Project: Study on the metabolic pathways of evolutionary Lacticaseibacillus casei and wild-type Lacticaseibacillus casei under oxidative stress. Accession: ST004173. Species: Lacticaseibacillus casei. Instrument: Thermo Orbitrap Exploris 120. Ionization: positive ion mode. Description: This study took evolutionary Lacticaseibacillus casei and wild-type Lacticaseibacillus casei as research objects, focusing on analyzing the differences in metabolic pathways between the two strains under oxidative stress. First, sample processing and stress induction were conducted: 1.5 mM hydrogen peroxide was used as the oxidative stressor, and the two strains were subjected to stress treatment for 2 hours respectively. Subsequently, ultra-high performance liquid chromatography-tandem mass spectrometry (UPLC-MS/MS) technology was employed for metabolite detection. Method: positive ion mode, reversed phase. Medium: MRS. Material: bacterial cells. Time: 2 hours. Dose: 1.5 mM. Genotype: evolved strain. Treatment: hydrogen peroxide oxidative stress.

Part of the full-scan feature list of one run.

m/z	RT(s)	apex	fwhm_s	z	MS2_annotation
72.081	54	5.6e7	3	-
72.081	55	1.3e8	1	1
219.097	55	1.9e7	2	1
118.086	56	5.5e8	1	1
119.090	56	3.2e7	2	1
224.128	56	2.2e7	1	1	C12H18NO3+
72.081	56	1.3e8	2	1
173.092	56	2.2e7	2	1	C7H13N2O3+
201.087	56	1.7e7	2	1	C8H13N2O4+
280.139	57	2.0e8	2	1	C11H22NO7+
348.070	57	1.9e8	2	1
364.065	57	1.0e8	2	1
215.016	57	7.9e7	3	1
137.046	57	6.4e7	2	1
124.039	57	6.0e7	2	1
262.128	57	5.8e7	2	1	C11H20NO6+
175.108	57	3.0e7	2	1	C7H15N2O3+
325.043	57	2.2e7	2	1
129.018	57	2.1e7	2	-
270.156	57	2.1e7	2	1	C11H20N5O3+
301.151	57	1.9e7	2	1	C12H21N4O5+
290.135	57	1.9e7	2	1
230.990	57	1.8e7	3	1
129.066	57	1.7e7	1	-
187.071	57	1.6e7	2	-
330.060	57	1.6e7	2	1
210.061	57	1.6e7	2	1
202.180	57	8.6e7	2	1
187.108	57	3.6e7	2	1	C8H15N2O3+
247.129	57	2.6e7	2	1	Val-Glu, C10H18N2O5 [M+H]+
170.081	57	2.0e7	2	1	C8H11NO3 [M+H]+
246.145	57	1.6e7	2	1	C10H20N3O4+
235.119	57	1.6e8	2	1	Cyclo(his-pro), C11H14N4O2 [M+H]+
438.980	57	1.6e7	2	1
148.097	58	2.0e7	2	-	C6H14NO3+
182.081	58	2.1e8	3	1
219.134	58	1.8e7	2	1	C9H19N2O4+
130.050	59	5.1e8	3	1
259.092	59	5.8e7	2	1	C10H15N2O6+
131.053	59	2.9e7	2	1
84.044	59	2.9e7	3	1	C4H6NO+
165.055	59	2.3e7	3	1
213.123	59	1.6e7	3	1
344.134	60	4.9e7	3	1
243.158	60	2.6e7	2	2
346.055	60	2.3e7	6	-
260.160	61	3.3e7	2	1
246.145	62	3.1e7	2	1	C10H20N3O4+
277.656	62	3.0e7	2	2
430.193	62	1.8e7	2	1	C17H28N5O8+
233.113	62	1.7e7	2	1	C9H17N2O5+
304.150	62	1.7e7	2	1
185.092	63	5.0e7	3	1	C8H13N2O3+
182.081	63	1.7e9	2	1
165.055	63	2.0e8	2	1
136.076	63	8.1e7	2	1	C8H10NO+
233.149	63	4.1e7	2	1
247.129	63	3.4e7	2	1	C10H19N2O5+
205.118	63	2.4e7	2	1
315.166	64	4.5e7	2	1	C13H23N4O5+
214.634	65	5.2e7	2	2
89.507	65	1.9e7	7	-
226.155	65	1.7e8	2	1	C11H20N3O2+
221.092	65	5.1e7	2	1	C11H13N2O3+
189.123	65	3.7e7	2	1
260.197	65	2.4e7	2	1
490.214	65	2.0e7	1	1	C19H32N5O10+
86.096	66	2.4e8	1	1	C5H12N+
295.158	66	3.6e7	2	1
284.099	66	9.7e7	2	1
321.172	66	3.0e7	3	2
132.102	67	2.8e9	2	1	C6H14NO2+
86.096	67	8.0e8	2	1	C5H12N+
175.108	67	1.2e8	2	1
87.100	67	4.3e7	2	1
121.065	67	2.0e7	2	1	C8H9O+
269.088	67	8.6e7	2	1
137.046	67	7.2e7	1	1
219.134	67	2.9e7	2	1
537.169	67	1.7e7	1	1
138.091	67	1.6e7	2	1
254.161	68	8.7e7	2	1
246.145	68	3.3e7	2	1	C10H20N3O4+
341.685	68	2.6e7	2	2
237.087	68	1.9e7	2	1	C11H13N2O4+
118.086	68	1.8e7	28	-
247.129	69	3.5e7	2	1
233.113	69	2.3e7	2	1	C9H17N2O5+
89.507	69	2.0e7	2	-
294.154	69	5.6e8	2	1
276.144	69	1.4e8	2	1
185.092	69	4.4e7	2	1	C8H13N2O3+
239.102	69	1.9e7	2	1
229.118	69	1.9e7	2	1	C10H17N2O4+
261.144	69	1.2e8	2	1	Leu-Glu, C11H20N2O5 [M+H]+
303.166	69	1.9e7	2	1	C12H23N4O5+
260.160	69	1.6e7	2	1
212.103	70	4.7e7	2	1	C9H14N3O3+
195.076	70	2.9e7	2	1	C9H11N2O3+
132.102	70	3.6e9	3	1	C6H14NO2+
86.096	70	8.4e8	2	1
86.096	72	4.3e8	2	-
133.106	72	1.2e8	1	-
86.096	73	1.7e8	3	-
203.139	74	4.5e7	3	1	C9H19N2O3+
384.206	74	3.3e7	4	2
89.507	74	2.8e7	5	-
215.139	75	8.1e7	3	1	C10H19N2O3+
261.144	76	5.2e7	3	1	Leu-Glu, C11H20N2O5 [M+H]+
155.081	77	2.1e8	3	1
303.166	77	1.6e7	3	1	C12H23N4O5+
189.123	78	9.8e7	3	1
254.161	79	2.4e8	4	1	C11H20N5O2+
385.195	79	1.7e7	6	-
203.081	79	2.1e7	3	1
221.092	80	4.1e7	3	1	C11H13N2O3+
317.182	83	2.1e7	3	1	C13H25N4O5+
89.507	86	3.6e7	10	-
100.076	86	1.6e7	13	-
251.150	87	2.9e7	4	1
278.664	87	1.9e7	6	2
89.507	87	3.6e7	3	-
189.123	87	3.0e7	3	1
239.103	90	2.6e7	3	1	Gly-Tyr, C11H14N2O4 [M+H]+
100.076	90	1.6e7	12	-
88.076	91	1.7e7	1	-	C4H10NO+
88.076	93	5.8e7	4	1	C4H10NO+
246.145	93	3.7e7	3	1
89.507	94	3.2e7	2	-
199.108	98	3.6e7	4	1
100.076	99	1.6e7	2	-
89.507	99	3.7e7	5	-
132.102	99	2.2e7	2	-
215.139	99	1.7e7	30	-	Valylproline, C10H18N2O3 [M+H]+
217.155	101	4.4e7	3	1
89.507	101	3.2e7	2	-
183.610	112	3.4e7	12	2
470.236	112	1.7e7	8	2
211.108	114	3.2e7	4	1
89.507	114	3.7e7	3	-
89.507	117	3.4e7	4	-
279.134	118	1.8e7	2	1
100.076	119	4.8e7	4	1
328.139	119	7.6e7	5	1
245.095	120	2.3e7	4	-	C10H17N2O3S+
286.176	120	1.7e7	3	1	C13H24N3O4+
120.081	121	2.7e8	3	1	C8H10N+
431.225	121	2.4e7	2	1	C17H31N6O7+
121.084	121	2.3e7	4	1
272.160	121	2.3e7	9	1
166.086	121	2.2e9	4	1
100.076	122	2.0e7	8	-
169.097	123	2.5e7	4	-
89.507	126	3.1e7	3	-
89.507	129	3.9e7	4	-
221.092	129	2.1e7	5	1	C11H13N2O3+
100.076	130	1.6e7	1	-
89.507	132	3.7e7	3	-
89.507	134	3.7e7	4	-
317.182	140	1.7e7	4	1	C13H25N4O5+
189.123	143	6.5e7	3	1	C8H17N2O3+
100.076	145	1.6e7	12	-
260.161	145	2.0e7	4	1	C11H22N3O4+
344.182	147	2.7e7	5	-	C15H26N3O6+
89.507	148	3.1e7	7	-
227.103	150	2.4e7	5	1
343.198	153	3.5e7	5	1	C15H27N4O5+
89.507	155	2.8e7	3	-
89.507	158	2.8e7	4	-
195.123	158	2.3e7	4	1
240.181	158	1.6e7	4	1
89.507	161	2.3e7	3	-
418.722	163	3.6e7	6	2
189.123	165	1.3e8	3	1	C8H17N2O3+
411.217	165	2.0e7	5	2
242.186	167	3.3e7	3	1	C12H24N3O2+
390.212	169	6.1e7	2	2
359.193	169	5.3e7	6	1	C15H27N4O6+
229.155	169	5.3e7	3	1
322.672	169	1.9e7	2	2
351.183	170	5.8e7	2	2
332.182	170	2.5e7	2	1
483.736	170	1.6e7	3	2
327.190	171	2.4e7	2	2
247.129	171	1.8e7	2	1
276.171	172	1.9e7	2	1	C15H22N3O2+
629.290	172	2.2e7	2	1
718.824	173	1.1e8	2	2
331.198	173	5.5e7	2	1	C14H27N4O5+
589.794	173	3.3e7	3	2
690.313	173	2.4e7	2	2
471.257	173	2.2e7	2	1	C20H35N6O7+
371.229	173	1.9e7	2	1	C17H31N4O5+
446.736	174	6.8e7	2	2
279.134	174	4.1e7	2	1	tyrosyl-proline, C14H18N2O4 [M+H]+
532.268	174	2.5e7	2	2
263.635	174	8.1e7	2	2
446.225	174	3.0e7	3	-
586.271	174	2.0e7	2	2
472.227	174	1.6e7	4	2
